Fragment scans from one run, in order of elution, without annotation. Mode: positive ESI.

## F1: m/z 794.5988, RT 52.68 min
(184.0082 999),(185.0065 282),(186.0118 89),(207.1059 13),(483.4529 12),(588.7272 16),(611.6319 115),(614.7665 13),(653.6221 161),(696.6079 15),(735.5658 482),(736.2480 29)

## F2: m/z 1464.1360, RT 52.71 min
(690.6878 25),(691.9697 70),(692.5955 999),(693.4503 41),(694.6865 13),(704.6425 19),(705.6195 30),(706.5999 151),(716.5696 306),(717.5981 348),(718.5787 206),(730.5969 49),(731.6077 42),(732.6697 34),(746.5990 410),(747.5746 404),(748.6362 82),(758.6059 52),(759.6918 19),(760.5824 72),(761.6395 70),(770.7094 19),(771.9966 46),(772.6287 933),(773.5814 71),(774.6312 16),(777.7648 15),(786.7454 196),(857.6794 15),(875.6458 48),(900.6372 28),(929.6196 46),(930.6204 39),(955.6877 138),(1404.0533 59),(1405.1418 99)

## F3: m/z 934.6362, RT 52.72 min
(271.9393 120),(322.2379 146),(348.3862 374),(564.5205 192),(601.7158 147),(692.2021 145),(696.5427 204),(749.8213 149),(796.6034 72),(810.5399 108),(821.6348 292),(859.2300 153),(875.1508 393),(876.3070 999),(877.8707 377),(878.7318 78),(879.4525 235),(887.7185 117),(894.5769 44),(917.9858 156)

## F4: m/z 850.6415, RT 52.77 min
(184.0422 109),(192.0167 85),(208.1051 96),(214.9564 80),(242.0644 83),(262.0973 119),(302.0847 207),(349.6849 91),(359.3135 249),(390.3509 102),(461.3613 105),(463.5428 109),(490.2550 157),(506.5669 95),(507.3990 102),(564.2975 78),(566.4359 170),(568.3120 263),(605.6053 144),(607.6425 101),(609.6039 208),(643.9024 103),(665.6570 999),(699.8849 190),(709.3533 655),(752.7109 494),(754.5267 112),(763.3613 202),(764.9185 115),(768.6498 569),(789.5461 69),(791.4669 662),(792.8545 98),(793.5410 94),(808.4989 107),(832.6674 206)

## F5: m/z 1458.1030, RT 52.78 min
(480.4126 10),(692.5773 999),(693.5696 425),(706.5933 113),(707.6992 55),(716.5894 109),(717.6609 44),(730.5312 26),(742.6211 164),(743.5891 80),(756.6340 11),(766.6051 827),(767.6025 409),(768.5487 17),(769.6093 10),(777.7289 21),(780.6718 144),(781.7087 59),(851.7815 12),(852.8337 10),(875.6848 61),(876.7435 20),(890.7578 16),(899.7119 16),(925.6791 17),(949.6665 96),(950.7238 55),(1399.1781 30),(1400.0911 38)

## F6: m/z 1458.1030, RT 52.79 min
(690.6721 15),(692.6038 999),(693.5391 27),(706.5883 126),(715.9689 17),(716.6775 126),(730.6664 23),(742.1316 16),(742.7474 150),(756.6215 10),(766.5934 831),(767.6367 50),(768.6089 22),(780.6323 145),(851.8385 11),(875.6097 35),(890.6250 14),(899.6975 12),(949.7144 91),(1399.0702 60)

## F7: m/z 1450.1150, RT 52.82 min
(690.6190 24),(691.7859 31),(692.6395 999),(693.6720 31),(694.6907 11),(704.8324 14),(706.6368 110),(716.6528 37),(717.6907 34),(718.6439 60),(730.6653 14),(731.7091 12),(732.6931 97),(733.6295 44),(734.6866 10),(746.7033 24),(747.6794 13),(756.6219 28),(757.8539 50),(758.6285 773),(759.6865 25),(772.6788 171),(777.7205 18),(843.6844 14),(875.7465 39),(882.6211 12),(941.6785 128),(1391.2081 61)

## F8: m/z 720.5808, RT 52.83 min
(184.0482 999),(185.1838 163),(186.2152 54),(209.1786 40),(378.3484 20),(441.2924 65),(459.3363 49),(510.7296 21),(537.8115 64),(574.6941 41),(578.9518 82),(597.6174 132),(623.6351 111),(675.5696 70),(684.7728 21)

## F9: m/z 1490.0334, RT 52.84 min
(601.5804 40),(693.7954 18),(705.8395 22),(706.6794 40),(707.5571 20),(716.6415 126),(717.6234 234),(718.6455 999),(719.6384 307),(731.6683 35),(732.6018 212),(733.7025 56),(742.5962 56),(743.6892 36),(744.6329 25),(746.6963 35),(747.6587 37),(748.6569 51),(749.6467 30),(758.6496 103),(759.5837 19),(772.6288 754),(773.6257 429),(774.6669 158),(775.7287 46),(784.6735 57),(785.6735 30),(786.6383 175),(787.6231 87),(788.6350 23),(901.7511 46),(955.6024 96),(956.6228 50),(957.6823 27),(1431.1603 89),(1432.0935 31)

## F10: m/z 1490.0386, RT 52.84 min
(364.2887 28),(385.3101 24),(601.6146 141),(692.6187 33),(694.5875 22),(704.5474 34),(706.6812 51),(716.6110 553),(717.6041 570),(718.6270 828),(730.6047 89),(731.6262 116),(732.6302 144),(742.5310 184),(743.6630 67),(746.6317 83),(747.5910 55),(748.5607 145),(758.6288 85),(772.6138 999),(773.6064 639),(774.5945 178),(784.6183 66),(785.6780 50),(786.6527 243),(787.6635 105),(788.7202 23),(796.6968 22),(899.7356 36),(900.8156 26),(901.7623 33),(955.6757 145),(956.7539 54),(957.7045 22),(1430.0874 77),(1431.1539 68)

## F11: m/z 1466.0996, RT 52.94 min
(692.5759 903),(693.5712 999),(694.6387 202),(706.7946 102),(707.5753 94),(708.6176 49),(717.7435 29),(718.7031 259),(719.7048 315),(720.6414 71),(732.7526 21),(733.9854 24),(746.6377 197),(747.6120 361),(748.6827 130),(760.7230 35),(761.7078 40),(772.6550 559),(773.6431 741),(774.6968 283),(775.7734 18),(786.6949 143),(787.6078 190),(788.5948 83),(875.8518 21),(876.6755 42),(897.6963 21),(901.6699 24),(929.8979 39),(930.7638 38),(955.6108 86),(956.6862 96),(957.8337 46),(1082.2074 19),(1406.2391 87),(1407.2173 76)

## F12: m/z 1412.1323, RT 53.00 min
(692.6017 699),(693.6187 805),(694.6208 261),(695.6514 25),(706.6384 84),(707.6124 117),(708.7010 36),(716.6665 13),(717.7091 25),(718.6107 713),(719.5944 999),(720.6176 287),(732.6085 114),(733.6537 162),(734.7405 37),(778.7297 14),(804.8416 15),(875.7516 81),(876.7585 66),(877.7825 32),(901.6643 59),(902.7083 91),(903.7611 26),(1352.1710 98),(1353.1287 57)

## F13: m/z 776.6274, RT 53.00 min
(104.1073 13),(106.8838 11),(124.9997 27),(156.9685 10),(184.0730 999),(185.0768 231),(186.0773 219),(187.0813 45),(590.9582 10),(622.3876 10),(652.3989 11)

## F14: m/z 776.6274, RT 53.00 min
(166.1080 31),(183.9665 999),(185.1113 110),(186.0367 233),(200.0981 18),(302.0679 47),(385.7325 37),(388.2177 44),(390.3976 258),(391.3803 105),(392.3112 273),(399.1548 37),(484.3601 62),(490.4239 49),(492.1580 36),(510.5827 49),(584.5223 55),(591.6732 102),(635.7401 137),(674.6854 46),(675.5725 121),(678.5245 329),(717.5989 47),(733.7013 85),(748.3394 68),(758.8802 147)

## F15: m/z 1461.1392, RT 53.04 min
(692.5914 281),(693.6903 344),(694.6984 176),(695.7341 56),(706.6733 36),(707.7330 42),(716.7026 27),(717.7382 35),(718.6178 999),(719.5946 505),(732.7007 115),(733.7740 57),(741.6586 24),(742.6080 615),(743.6511 404),(744.6895 48),(745.7687 24),(756.6409 176),(757.7388 67),(766.6389 88),(767.6262 232),(768.6467 274),(769.7306 224),(780.7501 36),(781.7876 21),(782.7267 53),(804.6624 27),(866.7327 17),(876.6687 25),(901.7500 40),(902.8529 27),(925.8479 41),(926.8235 33),(951.8049 28),(1401.0302 39),(1402.1191 114)

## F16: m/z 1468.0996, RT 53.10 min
(692.6244 350),(693.6326 628),(694.6696 744),(695.6300 253),(707.6511 127),(718.6397 391),(719.5980 885),(720.6647 999),(721.6821 568),(733.7317 179),(746.8758 300),(747.6158 719),(748.7111 597),(749.6403 322),(750.7329 240),(760.6385 77),(761.8115 148),(762.9280 147),(763.7866 74),(773.0123 267),(773.7919 447),(774.6711 576),(775.7048 259),(776.9792 82),(787.8573 148),(788.9119 123),(859.8655 102),(877.7229 97),(932.7021 110),(933.8298 78),(957.7927 143),(958.8125 93),(1108.7554 673),(1109.5500 214),(1121.2452 166),(1408.2675 79)

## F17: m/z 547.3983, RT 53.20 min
(319.2684 508),(342.3280 125),(435.4128 524),(489.3603 999),(517.3753 953),(529.2652 513),(530.3037 430)

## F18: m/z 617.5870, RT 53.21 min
(143.1065 396),(161.0588 368),(163.1790 220),(169.1657 203),(263.2405 215),(267.7063 177),(307.2757 585),(309.2884 824),(340.9041 296),(367.2552 280),(474.2758 120),(549.5457 999),(559.5020 343),(600.2980 727)

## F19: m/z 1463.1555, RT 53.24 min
(692.6656 17),(693.6785 26),(694.5641 19),(716.6580 18),(718.5945 972),(719.6215 598),(720.6069 211),(721.6726 35),(732.5548 175),(733.6725 69),(734.7019 24),(742.6300 134),(743.6981 266),(744.6392 999),(745.6133 314),(746.5922 37),(747.6593 12),(756.6992 14),(757.6846 38),(758.6160 160),(759.6968 51),(768.6533 14),(769.5854 27),(770.6044 26),(772.6309 11),(803.8448 16),(901.6954 90),(902.7363 29),(903.6759 20),(925.7675 15),(926.7854 32),(927.6862 75),(928.7069 13),(1103.7709 16),(1403.1848 54),(1404.1310 28)

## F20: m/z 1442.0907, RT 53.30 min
(113.0857 42),(124.9992 66),(134.9061 49),(184.0730 999),(185.0771 288),(186.0775 227),(244.2235 48),(267.8016 40),(292.0786 49),(410.7797 47),(487.2154 54),(584.0222 47),(717.1566 45),(783.3171 48),(1093.7932 48),(1147.0920 47),(1195.2904 49),(1243.8473 51),(1268.7167 59),(1297.4303 151),(1403.4690 76)

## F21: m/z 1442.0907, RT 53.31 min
(419.3481 45),(692.6411 85),(705.4518 132),(706.6631 120),(717.8418 29),(718.7477 231),(719.7762 43),(720.6470 999),(721.7018 726),(722.7167 822),(723.5584 117),(725.5839 201),(733.4919 199),(734.6929 153),(735.5500 607),(736.7640 409),(737.6802 205),(806.1187 86),(846.5729 61),(903.7516 50),(904.8119 42),(905.4828 64),(907.7694 73),(918.6709 56),(990.5397 150),(997.1830 76),(1021.8752 135),(1083.8452 303),(1095.8628 264),(1381.8354 306)

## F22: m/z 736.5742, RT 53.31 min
(138.8767 22),(184.0878 999),(185.0655 397),(285.9814 27),(378.3741 59),(497.3705 55),(533.5470 160),(611.6205 40),(612.5253 683),(613.4402 296),(713.6562 80)

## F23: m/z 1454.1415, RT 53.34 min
(718.6902 842),(719.6884 999),(720.6837 221),(732.6665 91),(733.7142 130),(734.6605 576),(735.6674 649),(736.6548 172),(748.6967 118),(749.6578 122),(750.6682 36),(804.8466 12),(819.7172 13),(820.7832 16),(859.7010 10),(901.8158 23),(902.7361 33),(903.6868 12),(917.8002 68),(918.7253 102),(919.7943 23),(1394.0706 71),(1395.1039 47)

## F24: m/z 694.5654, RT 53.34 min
(104.1069 12),(124.9998 24),(184.0730 999),(185.0767 272),(186.0773 123),(570.5227 11)

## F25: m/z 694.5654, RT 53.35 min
(184.1574 43),(272.1175 79),(326.3635 77),(373.1738 92),(401.2479 48),(570.5399 999),(581.8527 119),(650.6097 163)

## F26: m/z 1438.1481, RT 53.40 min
(692.5988 13),(693.6909 16),(704.5931 12),(718.6398 793),(719.6138 999),(720.6235 276),(732.6224 107),(733.6292 158),(734.6227 57),(744.7051 12),(745.6321 17),(803.8801 12),(804.7717 15),(901.6777 56),(902.6869 98),(903.7164 27),(1378.1796 40),(1379.1666 23)

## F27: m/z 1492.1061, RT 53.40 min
(718.6716 428),(719.6573 611),(720.6937 519),(721.7081 65),(732.8409 92),(733.9940 109),(734.7305 778),(735.6896 217),(745.8573 78),(746.7638 114),(747.6470 74),(748.6598 206),(749.7078 60),(757.8696 62),(758.6642 999),(759.7095 286),(760.6462 66),(772.7035 410),(773.7158 494),(774.7566 370),(787.6708 56),(788.7623 89),(800.5900 46),(917.7625 45),(941.8127 72),(943.5818 56),(944.7725 87),(956.8121 48),(1108.7023 50),(1121.6793 55),(1124.5844 60),(1125.4189 55),(1126.5093 88),(1133.8253 159),(1134.5406 54),(1433.2296 154)

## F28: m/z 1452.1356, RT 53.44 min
(692.5904 12),(716.7031 23),(717.7003 29),(718.5724 999),(719.5586 29),(720.6380 11),(732.6267 109),(733.6302 21),(734.5979 620),(735.6261 21),(748.6730 146),(803.7310 12),(819.7108 15),(901.8292 36),(917.6011 110),(1393.1609 52)

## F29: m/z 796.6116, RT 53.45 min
(183.9934 999),(184.9885 291),(185.9815 101),(412.2753 16),(613.6120 11),(655.5589 30),(673.6429 18),(737.6045 37),(753.6014 210)

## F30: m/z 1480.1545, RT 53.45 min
(718.6127 807),(719.6201 857),(720.7310 211),(732.6619 117),(733.6707 98),(734.5864 551),(735.6039 563),(736.6240 187),(737.6204 34),(742.5931 34),(743.6593 57),(744.6556 741),(745.6449 999),(746.5963 313),(747.5858 22),(748.7515 83),(749.7334 92),(750.8286 29),(758.7064 110),(759.7080 127),(760.6331 431),(761.6223 661),(762.6371 190),(774.6799 136),(775.7419 121),(776.7214 51),(901.8984 28),(902.7579 42),(917.7344 59),(918.7041 103),(927.8341 25),(928.7997 36),(943.7896 55),(944.7444 94),(1420.2427 132),(1421.1809 114)

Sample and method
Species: Homo sapiens
Acquired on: LTQ Orbitrap Velos
Method: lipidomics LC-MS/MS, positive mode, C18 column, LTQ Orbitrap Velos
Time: 36 h
Strain: Calu-3
Treatment: mock infection
Material: cultured lung cells, lipid extract
Extract: MPLEx chloroform/methanol, organic phase (lipids)
Dataset: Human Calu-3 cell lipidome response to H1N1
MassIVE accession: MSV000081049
